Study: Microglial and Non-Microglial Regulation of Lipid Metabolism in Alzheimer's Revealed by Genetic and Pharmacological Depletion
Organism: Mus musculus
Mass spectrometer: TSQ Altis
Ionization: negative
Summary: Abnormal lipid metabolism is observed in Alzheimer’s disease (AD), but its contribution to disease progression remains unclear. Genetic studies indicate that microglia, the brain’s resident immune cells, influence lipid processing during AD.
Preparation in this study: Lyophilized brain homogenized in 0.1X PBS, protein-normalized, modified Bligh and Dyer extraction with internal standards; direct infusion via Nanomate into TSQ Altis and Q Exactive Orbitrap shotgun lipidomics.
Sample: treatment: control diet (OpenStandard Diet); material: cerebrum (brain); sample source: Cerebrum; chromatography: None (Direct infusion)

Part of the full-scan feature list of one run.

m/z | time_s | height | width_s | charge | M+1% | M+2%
855.4 | 39 | 3.4e4 | 10 | - | - | -
719.5 | 39 | 3.2e4 | 8 | - | - | -
620.1 | 39 | 3.1e4 | 6 | - | - | -
982.7 | 39 | 3.0e4 | 8 | - | - | -
917.6 | 39 | 2.8e4 | 8 | - | - | -
913.1 | 39 | 2.6e4 | 2 | - | - | -
829.1 | 39 | 2.4e4 | 20 | - | - | -
938.8 | 39 | 2.4e4 | 18 | - | - | -
868.0 | 39 | 2.3e4 | 15 | - | - | -
994.2 | 39 | 2.3e4 | 7 | - | - | -
970.1 | 39 | 1.8e4 | 4 | - | - | -
998.0 | 39 | 1.2e4 | 6 | - | - | -
754.1 | 40 | 6.9e4 | 6 | - | - | -
695.4 | 40 | 4.6e4 | 8 | - | - | -
647.4 | 40 | 4.5e4 | 7 | - | - | -
614.4 | 40 | 4.3e4 | 10 | - | - | -
950.2 | 40 | 4.1e4 | 10 | - | - | -
987.0 | 40 | 4.0e4 | 16 | - | - | -
929.4 | 40 | 2.9e4 | 10 | - | - | -
920.1 | 40 | 2.7e4 | 14 | - | - | -
706.4 | 40 | 2.7e4 | 8 | - | - | -
974.1 | 40 | 2.3e4 | 8 | - | - | -
882.2 | 40 | 2.3e4 | 9 | - | - | -
704.1 | 40 | 2.2e4 | 6 | - | - | -
896.9 | 40 | 2.1e4 | 3 | - | - | -
710.2 | 40 | 2.1e4 | 7 | - | - | -
669.8 | 40 | 2.0e4 | 7 | - | - | -
608.0 | 40 | 1.7e4 | 6 | - | - | -
888.0 | 41 | 4.0e4 | 6 | - | - | -
848.0 | 41 | 3.2e4 | 8 | - | - | -
730.3 | 41 | 3.1e4 | 5 | - | - | -
995.6 | 41 | 2.9e4 | 3 | - | - | -
931.8 | 41 | 2.7e4 | 7 | - | - | -
963.3 | 41 | 2.7e4 | 4 | - | - | -
938.4 | 41 | 2.5e4 | 12 | - | - | -
966.6 | 41 | 2.4e4 | 11 | - | - | -
695.9 | 41 | 2.3e4 | 6 | - | - | -
807.5 | 42 | 4.3e4 | 13 | - | - | -
916.5 | 42 | 4.0e4 | 6 | - | - | -
902.6 | 42 | 3.4e4 | 16 | - | - | -
659.5 | 42 | 2.9e4 | 13 | - | - | -
988.8 | 42 | 2.7e4 | 8 | - | - | -
960.5 | 42 | 2.6e4 | 21 | - | - | -
680.5 | 43 | 3.8e4 | 17 | - | - | -
966.4 | 43 | 4.1e4 | 5 | 1 | 83 | -
696.5 | 43 | 3.6e4 | 5 | - | - | -
704.4 | 43 | 3.4e4 | 6 | - | - | -
647.0 | 43 | 3.2e4 | 6 | - | - | -
715.9 | 43 | 2.5e4 | 2 | - | - | -
879.7 | 43 | 1.9e4 | 6 | - | - | -
904.1 | 43 | 1.8e4 | 6 | - | - | -
796.9 | 44 | 5.3e4 | 6 | - | - | -
601.4 | 44 | 3.6e4 | 4 | - | - | -
935.6 | 44 | 2.8e4 | 24 | 1 | 80 | -
638.3 | 44 | 2.8e4 | 14 | - | - | -
948.1 | 44 | 2.5e4 | 6 | - | - | -
957.2 | 44 | 1.8e4 | 11 | - | - | -
875.1 | 44 | 1.6e4 | 5 | - | - | -
737.4 | 45 | 4.3e4 | 16 | - | - | -
912.7 | 45 | 3.2e4 | 6 | - | - | -
891.2 | 45 | 3.0e4 | 6 | - | - | -
930.5 | 45 | 2.7e4 | 10 | - | - | -
877.9 | 45 | 2.7e4 | 5 | - | - | -
993.0 | 45 | 2.3e4 | 8 | - | - | -
991.6 | 45 | 2.3e4 | 22 | - | - | -
949.6 | 45 | 2.3e4 | 15 | - | - | -
906.3 | 46 | 4.0e4 | 6 | - | - | -
671.2 | 46 | 3.6e4 | 6 | - | - | -
637.5 | 46 | 3.5e4 | 10 | - | - | -
935.9 | 46 | 3.1e4 | 6 | - | - | -
935.0 | 46 | 2.6e4 | 10 | - | - | -
937.8 | 46 | 2.4e4 | 21 | - | - | -
940.5 | 46 | 2.4e4 | 4 | - | - | -
944.2 | 46 | 2.2e4 | 6 | - | - | -
924.3 | 46 | 2.0e4 | 11 | - | - | -
975.8 | 46 | 2.0e4 | 9 | - | - | -
983.1 | 47 | 3.3e4 | 8 | - | - | -
946.9 | 47 | 3.1e4 | 10 | - | - | -
979.4 | 47 | 2.7e4 | 7 | - | - | -
871.9 | 47 | 2.7e4 | 5 | - | - | -
604.4 | 47 | 2.7e4 | 23 | - | - | -
962.7 | 47 | 2.3e4 | 21 | 1 | 97 | -
649.0 | 47 | 2.2e4 | 6 | - | - | -
927.9 | 47 | 2.0e4 | 5 | - | - | -
969.0 | 47 | 1.9e4 | 7 | - | - | -
951.6 | 47 | 3.3e4 | 10 | 1 | 88 | -
651.2 | 47 | 2.7e4 | 9 | - | - | -
616.8 | 47 | 2.2e4 | 11 | - | - | -
943.2 | 47 | 1.8e4 | 9 | - | - | -
941.8 | 48 | 3.2e4 | 12 | - | - | -
989.4 | 48 | 3.1e4 | 7 | - | - | -
895.2 | 48 | 2.8e4 | 10 | - | - | -
982.2 | 48 | 2.3e4 | 6 | - | - | -
970.0 | 48 | 2.1e4 | 4 | - | - | -
953.5 | 49 | 2.9e4 | 18 | - | - | -
900.4 | 49 | 2.7e4 | 3 | - | - | -
957.7 | 49 | 2.5e4 | 6 | - | - | -
670.2 | 49 | 2.2e4 | 9 | - | - | -
612.0 | 49 | 1.8e4 | 12 | - | - | -
869.4 | 50 | 3.7e4 | 12 | - | - | -
761.0 | 50 | 3.3e4 | 6 | - | - | -
985.8 | 50 | 3.2e4 | 6 | - | - | -
628.4 | 51 | 3.0e4 | 6 | - | - | -
898.9 | 51 | 2.6e4 | 13 | - | - | -
625.9 | 51 | 1.9e4 | 6 | - | - | -
949.2 | 51 | 1.3e4 | 6 | - | - | -
785.5 | 51 | 4.0e4 | 10 | - | - | -
804.3 | 51 | 3.7e4 | 6 | - | - | -
927.5 | 51 | 2.4e4 | 10 | - | - | -
958.2 | 51 | 2.2e4 | 7 | - | - | -
725.9 | 51 | 2.2e4 | 7 | - | - | -
954.1 | 51 | 1.8e4 | 13 | - | - | -
707.4 | 52 | 3.2e4 | 11 | - | - | -
899.5 | 52 | 2.8e4 | 10 | - | - | -
960.7 | 52 | 2.5e4 | 7 | 1 | 84 | -
770.8 | 53 | 3.6e4 | 6 | - | - | -
870.6 | 53 | 3.3e4 | 19 | - | - | -
969.4 | 53 | 2.7e4 | 5 | - | - | -
903.7 | 53 | 2.5e4 | 11 | - | - | -
850.7 | 54 | 4.9e4 | 7 | - | - | -
731.5 | 54 | 4.4e4 | 15 | - | - | -
811.4 | 54 | 4.1e4 | 5 | - | - | -
930.8 | 54 | 2.4e4 | 12 | - | - | -
861.9 | 54 | 2.3e4 | 6 | - | - | -
946.2 | 54 | 2.1e4 | 10 | - | - | -
882.1 | 55 | 3.2e4 | 8 | - | - | -
999.0 | 55 | 1.8e4 | 5 | - | - | -
853.0 | 55 | 1.7e4 | 10 | - | - | -
823.9 | 55 | 3.3e4 | 10 | - | - | -
785.2 | 55 | 3.0e4 | 7 | - | - | -
631.0 | 55 | 1.8e4 | 5 | - | - | -
669.7 | 55 | 1.5e4 | 7 | - | - | -
968.7 | 56 | 2.7e4 | 6 | - | - | -
978.0 | 56 | 2.0e4 | 9 | - | - | -
608.4 | 57 | 3.9e4 | 21 | - | - | -
